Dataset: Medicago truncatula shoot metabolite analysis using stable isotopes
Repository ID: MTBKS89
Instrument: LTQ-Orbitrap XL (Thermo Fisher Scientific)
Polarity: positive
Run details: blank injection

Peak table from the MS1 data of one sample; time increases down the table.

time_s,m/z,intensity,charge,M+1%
2486,358.368,2.0e5,1,26
2495,314.342,7.2e4,-,-
2499,392.229,6.4e4,-,-
2507,374.363,1.7e6,1,23
2510,410.763,9.1e4,-,-
2512,326.379,4.2e5,1,23
2522,223.064,8.2e4,-,-
2522,297.083,6.9e4,-,-
2524,498.328,7.7e4,1,29
2524,591.367,4.9e4,-,-
2526,235.181,1.5e5,-,-
2526,111.020,7.5e4,-,-
2526,196.091,7.4e4,-,-
2530,517.205,2.4e5,1,26
2530,512.250,7.0e4,-,-
2532,411.264,5.6e4,-,-
2539,281.081,4.4e4,-,-
2547,417.153,5.6e4,-,-
2549,381.244,4.0e5,1,22
2549,341.251,2.8e5,1,22
2549,412.197,6.7e4,-,-
2553,853.565,7.0e4,-,-
2553,566.354,6.7e4,-,-
2563,382.247,4.5e4,-,-
2566,761.591,1.4e5,-,-
2568,277.180,6.6e4,-,-
2568,281.248,6.5e4,-,-
2586,565.351,1.8e5,-,-
2591,320.257,4.9e4,-,-
2593,280.264,6.5e4,-,-
2595,382.247,4.3e4,-,-
2597,281.157,1.5e5,1,19
2597,279.160,4.5e4,-,-
2599,759.574,1.6e6,1,19
2599,836.538,1.4e5,-,-
2605,400.379,1.2e5,1,28
2607,360.363,4.7e4,-,-
2611,552.508,9.9e4,-,-
2611,721.467,6.9e4,-,-
2613,758.571,3.4e6,-,-
2613,723.518,1.1e5,-,-
2613,787.606,9.7e4,-,-
2613,579.367,7.5e4,-,-
2613,833.519,5.9e4,-,-
2624,760.589,2.4e5,-,-
2624,556.370,8.1e4,1,27
2626,762.594,4.3e4,-,-
2631,573.489,4.8e4,-,-
2633,280.264,6.1e4,-,-
2635,835.535,2.9e5,-,-
2635,822.551,4.6e4,-,-
2643,749.534,2.3e5,-,-
2643,578.523,1.5e5,-,-
2644,724.522,5.1e4,-,-
2652,742.540,1.3e5,-,-
2654,316.225,4.2e4,-,-
2660,280.264,1.9e5,1,20
2660,320.257,1.3e5,-,-
2662,551.504,2.1e5,-,-
2662,698.485,1.9e5,-,-
2663,581.346,4.4e4,-,-
2680,327.079,7.2e4,-,-
2686,756.555,3.2e5,-,-
2686,852.561,1.4e5,-,-
2686,784.572,1.4e5,-,-
2692,757.559,1.6e5,-,-
2692,297.243,9.0e4,-,-
2692,687.461,7.2e4,-,-
2697,671.466,5.8e4,-,-
2708,673.481,3.9e5,-,-
2708,296.259,8.1e4,-,-
2708,467.374,7.1e4,1,32
2710,697.482,4.5e5,-,-
2710,577.520,3.6e5,-,-
2710,318.241,1.2e5,-,-
2710,740.544,1.1e5,-,-
2710,614.412,5.8e4,-,-
2712,785.590,3.2e5,-,-
2712,730.540,4.2e4,-,-
2714,743.543,6.3e4,-,-
2716,750.538,1.1e5,-,-
2716,650.440,6.7e4,-,-
2716,705.472,4.5e4,-,-
2718,345.282,6.6e4,-,-
2725,576.508,1.0e5,-,-
2725,857.517,6.9e4,-,-
2737,699.498,5.7e4,-,-
2740,235.170,7.6e4,-,-
2744,318.241,3.8e5,1,16
2744,296.259,2.2e5,1,19
2746,782.571,2.2e6,-,-
2746,791.564,3.0e5,-,-
2746,575.504,2.5e5,-,-
2746,674.485,1.6e5,-,-
2746,599.504,8.9e4,-,-
2746,799.569,4.9e4,-,-
2746,605.382,4.5e4,-,-
2746,279.232,4.2e4,-,-
2757,744.556,6.5e4,-,-
2759,388.394,2.1e5,1,27
2763,703.456,4.7e4,-,-
2763,699.488,4.5e4,-,-
2765,784.588,5.5e5,-,-
2765,798.566,1.1e5,-,-
2765,792.566,7.8e4,-,-
2767,786.603,1.8e5,-,-
2767,772.550,8.6e4,-,-
2777,296.259,7.8e4,-,-
2777,674.440,5.6e4,-,-
2777,303.232,4.7e4,-,-
2779,783.574,1.0e6,-,-
2779,790.561,6.3e5,-,-
2779,318.241,1.2e5,1,21
2779,816.577,7.6e4,-,-
2781,389.112,6.2e4,-,-
2781,761.579,4.8e4,-,-
2783,786.588,4.5e4,-,-
2785,774.566,7.3e4,-,-
2786,731.326,9.2e4,1,35
2790,459.357,6.7e4,-,-
2792,815.564,4.2e4,-,-
2795,338.342,1.8e6,-,-
2801,751.295,1.8e5,1,43
2801,746.340,5.3e4,1,48
2802,339.345,4.2e5,-,-
2810,340.349,5.1e4,-,-
2817,399.359,8.1e4,-,-
2820,718.530,8.0e4,-,-
2824,818.593,6.1e4,-,-
2827,814.561,7.0e4,-,-
2829,716.524,8.4e5,1,42
2829,812.618,6.5e4,-,-
2829,699.498,5.5e4,-,-
2831,415.210,1.2e5,1,25
2850,279.159,1.3e5,1,14
2850,149.023,5.8e4,-,-
2852,305.172,6.7e4,-,-
2856,394.330,5.1e4,-,-
2878,812.543,1.0e5,-,-
2878,773.553,4.2e4,-,-
2878,714.471,4.1e4,-,-
2880,751.295,2.9e5,1,42
2880,746.340,8.3e4,1,46
2884,283.264,5.3e4,-,-
2886,609.341,1.4e5,1,45
2886,604.385,4.6e4,-,-
2888,634.453,4.2e4,-,-
2892,320.256,5.5e5,1,23
2892,298.274,2.9e5,1,19
2892,280.264,1.8e5,1,24
2894,805.556,8.9e4,-,-
2896,780.554,3.0e5,1,55
2896,272.259,6.0e4,-,-
2896,590.427,4.7e4,-,-
2898,631.274,1.7e5,1,31
2898,626.318,1.1e5,1,30
2898,738.506,4.7e4,-,-
2902,806.570,6.1e4,1,49
2904,638.609,5.9e4,1,45
2904,329.288,4.8e4,-,-
2904,546.401,4.5e4,-,-
2906,813.546,5.5e4,-,-
2912,804.553,1.7e5,-,-
2912,226.159,1.4e5,-,-
2914,319.225,4.4e4,-,-
2918,651.242,2.8e5,1,27
2918,646.287,1.6e5,1,41
2920,459.236,8.2e4,1,25
2920,425.375,7.7e4,1,27
2922,399.254,1.2e5,-,-
2937,443.241,1.3e5,1,24
2943,391.285,3.9e5,1,26
2943,284.295,2.1e5,1,19
2945,413.234,1.1e5,-,-
2947,413.267,1.3e5,1,24
2947,425.215,1.1e5,1,22
2947,272.259,4.5e4,-,-
2949,403.233,4.4e4,-,-
2955,367.264,4.9e4,-,-
2957,327.272,3.1e5,1,24
2962,286.274,5.8e4,-,-
2966,368.426,5.7e4,-,-
2966,746.527,4.9e4,-,-
2968,310.311,2.0e5,1,26
2968,924.272,1.5e5,1,79
2968,445.224,7.1e4,-,-
2968,965.416,6.9e4,1,52
2970,487.298,9.5e4,-,-
2970,532.356,6.8e4,1,36
2972,509.280,1.4e5,1,32
2974,926.269,8.2e4,-,-
2974,821.565,4.8e4,-,-
2974,985.384,4.6e4,1,71
2974,702.500,4.5e4,1,48
2976,504.325,2.8e5,1,33
2978,431.244,1.0e5,-,-
2980,927.269,5.1e4,-,-
2985,443.241,1.4e5,1,26
2985,658.475,4.8e4,-,-
2993,651.242,5.1e5,1,35
2993,646.287,2.0e5,1,37
2993,337.144,8.9e4,-,-
2993,463.131,8.8e4,-,-
2993,359.126,5.4e4,-,-
2995,614.448,5.0e4,-,-
2998,870.602,6.2e4,-,-
3006,644.495,5.0e4,-,-
3008,570.422,7.0e4,-,-
3008,709.166,4.8e4,-,-
3014,707.170,1.9e5,1,47
3014,600.469,8.0e4,-,-
3016,702.215,2.9e6,1,64
3016,667.178,2.4e5,1,38
3016,706.207,1.4e5,1,32
3019,371.102,1.5e5,1,28
3019,445.121,1.1e5,1,31
3019,772.520,5.7e4,-,-
3021,712.492,5.5e4,-,-
3021,685.189,5.2e4,-,-
3021,526.396,5.0e4,-,-
3021,736.514,4.4e4,-,-
3023,556.443,1.3e5,1,24
3023,717.426,4.5e4,-,-
3025,759.480,7.3e4,-,-
3025,767.485,6.1e4,-,-
3027,687.416,6.7e4,1,56
3029,696.468,5.7e4,-,-
3029,712.472,5.0e4,-,-
3031,690.508,3.0e5,-,-
3031,766.561,2.4e5,1,55
3031,684.204,2.3e5,-,-
3031,715.511,1.7e5,-,-
3031,512.416,1.3e5,1,33
3031,771.516,1.3e5,-,-
3031,1071.860,9.9e4,-,-
3031,1095.859,7.8e4,1,48
3031,286.274,6.9e4,-,-
3031,682.461,5.6e4,-,-
3031,596.393,5.5e4,-,-
3031,741.548,4.7e4,-,-
3031,739.453,4.4e4,-,-
3031,482.369,4.3e4,-,-
3031,517.372,4.3e4,-,-
3031,727.454,4.2e4,-,-
3033,965.416,1.3e5,1,44
3033,609.435,8.1e4,-,-
3033,745.501,6.4e4,-,-
3037,985.384,1.7e5,1,62
3040,1094.856,1.2e5,-,-
3040,1102.846,4.3e4,-,-
3042,714.508,3.9e5,-,-
3042,741.469,2.0e5,-,-
3042,468.390,1.6e5,1,23
3042,601.349,1.5e5,1,34
3042,1070.856,1.4e5,-,-
3042,685.204,1.1e5,-,-
3042,765.469,7.3e4,-,-
3042,473.346,6.0e4,-,-
3048,424.364,1.0e5,-,-
3048,429.319,8.3e4,-,-
3055,587.333,7.3e4,-,-
3055,380.338,6.8e4,-,-
3055,385.293,6.6e4,-,-
3055,655.359,4.8e4,-,-
3057,445.257,1.3e5,1,22
3059,865.363,1.1e5,1,38
3059,757.464,8.8e4,-,-
3059,742.472,8.1e4,-,-
3059,429.262,6.5e4,1,30
3059,341.267,5.4e4,-,-
3059,336.311,4.4e4,-,-
3059,860.408,4.4e4,1,66
3061,686.200,6.6e4,-,-
3070,885.332,8.1e4,1,50
3070,880.377,4.8e4,-,-
3077,336.327,9.1e4,1,28
3086,850.207,5.2e4,-,-
3088,445.257,1.0e5,1,31
3088,851.223,9.6e4,-,-
3088,417.042,5.4e4,-,-
3088,172.116,5.3e4,-,-
3090,855.208,1.2e6,1,65
3090,855.247,4.6e5,1,24
3090,858.205,2.6e5,-,-
3090,871.182,1.9e5,1,65
3090,415.043,1.4e5,-,-
3090,405.264,9.8e4,-,-
3090,353.121,9.0e4,-,-
3090,682.635,6.8e4,-,-
3092,427.246,5.1e5,1,24
3092,422.291,1.3e5,-,-
3092,450.322,4.8e4,-,-
3092,860.202,4.7e4,-,-
3094,429.262,7.3e4,-,-
3094,297.083,4.4e4,-,-
3094,593.159,4.4e4,-,-
3096,519.140,6.0e4,-,-
3096,850.307,4.9e4,-,-
3096,433.329,4.4e4,-,-
3096,267.269,4.2e4,-,-
3098,280.264,2.6e5,1,21
3098,864.268,1.1e5,1,77
3098,850.218,1.1e5,-,-
3098,859.203,1.0e5,-,-
3098,851.288,9.2e4,1,78
3098,850.284,8.9e4,-,-
3098,852.216,5.6e4,-,-
3098,853.274,5.4e4,-,-
3100,850.252,1.1e7,1,79
3100,857.205,5.4e5,-,-
3100,878.284,2.1e5,1,74
3100,985.384,1.6e5,1,63
3100,445.121,1.3e5,-,-
3100,980.429,5.7e4,-,-
3100,891.279,5.1e4,1,71
3100,212.563,4.7e4,-,-
3102,815.215,5.2e5,1,62
3102,371.102,2.1e5,1,29
3102,851.205,5.1e4,-,-
3105,850.296,6.4e4,-,-
3107,866.265,5.6e4,-,-
3113,670.535,7.0e4,-,-
3113,729.527,5.9e4,-,-
3113,223.064,4.1e4,-,-
3115,738.574,6.7e4,1,49
3115,537.536,5.2e4,-,-
3120,721.567,5.5e4,-,-
3122,865.363,1.8e5,1,50
3122,860.408,6.9e4,1,41
3122,851.298,4.9e4,-,-
3124,336.327,3.0e5,1,24
3127,376.319,1.9e5,1,20
3127,562.469,5.1e4,-,-
3131,885.332,2.7e5,1,49
3131,484.401,1.1e5,1,18
3131,667.608,9.8e4,-,-
3131,880.376,9.7e4,1,55
3131,625.578,6.3e4,-,-
3131,937.863,4.3e4,-,-
3136,609.361,4.6e4,-,-
3138,422.291,5.4e4,-,-
3138,450.322,4.5e4,-,-
3138,443.190,4.4e4,-,-
3138,127.112,4.2e4,-,-
3140,720.564,1.4e5,-,-
3140,653.573,6.2e4,-,-
3140,653.537,4.7e4,1,38
3140,505.226,4.2e4,-,-
3142,643.589,2.4e5,1,42
3142,666.605,2.4e5,-,-
3142,461.385,1.2e5,-,-
3142,733.479,9.9e4,-,-
3142,561.253,4.2e4,-,-
3144,443.374,7.5e4,-,-
3144,1286.170,6.7e4,1,113
3144,721.489,6.0e4,-,-
3144,1199.505,4.5e4,1,68
3146,669.532,1.7e5,-,-
3146,431.189,8.7e4,-,-
3146,623.451,7.5e4,1,30
3146,547.273,4.3e4,-,-
3149,725.519,4.4e5,-,-
3149,710.527,2.8e5,-,-
3149,728.524,1.0e5,-,-
3149,415.194,9.8e4,1,22
3149,487.216,7.9e4,-,-
3149,727.535,7.9e4,-,-
3149,475.216,7.6e4,-,-
3149,559.518,7.6e4,1,42
3149,1000.270,6.9e4,1,72
3149,723.458,5.9e4,1,42
3149,563.268,5.7e4,-,-
3149,419.189,5.1e4,-,-
3151,695.545,6.2e4,-,-
3151,704.569,5.7e4,-,-
3151,734.482,4.4e4,-,-
3153,427.246,3.6e5,1,27
3153,711.540,1.3e5,1,52
3153,405.264,6.6e4,-,-
3153,427.379,6.3e4,-,-
3155,637.466,8.2e4,1,34
3155,667.516,5.4e4,-,-
3155,629.476,4.4e4,1,52
3155,718.548,4.2e4,-,-
3157,449.361,2.3e5,1,29
3157,567.424,1.3e5,-,-
3157,743.530,1.1e5,1,41
3157,581.440,7.3e4,-,-
3157,725.474,6.3e4,-,-
3165,519.140,6.4e4,-,-
3167,554.177,5.9e5,1,26
3167,371.102,2.3e5,1,25
3167,537.150,1.1e5,1,21
3171,429.262,1.0e5,1,27
3180,361.235,5.2e4,-,-
3184,445.257,8.3e4,1,24
3186,374.304,1.9e5,1,28
3186,352.322,1.1e5,1,23
3190,885.332,2.6e5,1,48
3190,880.377,8.2e4,1,63
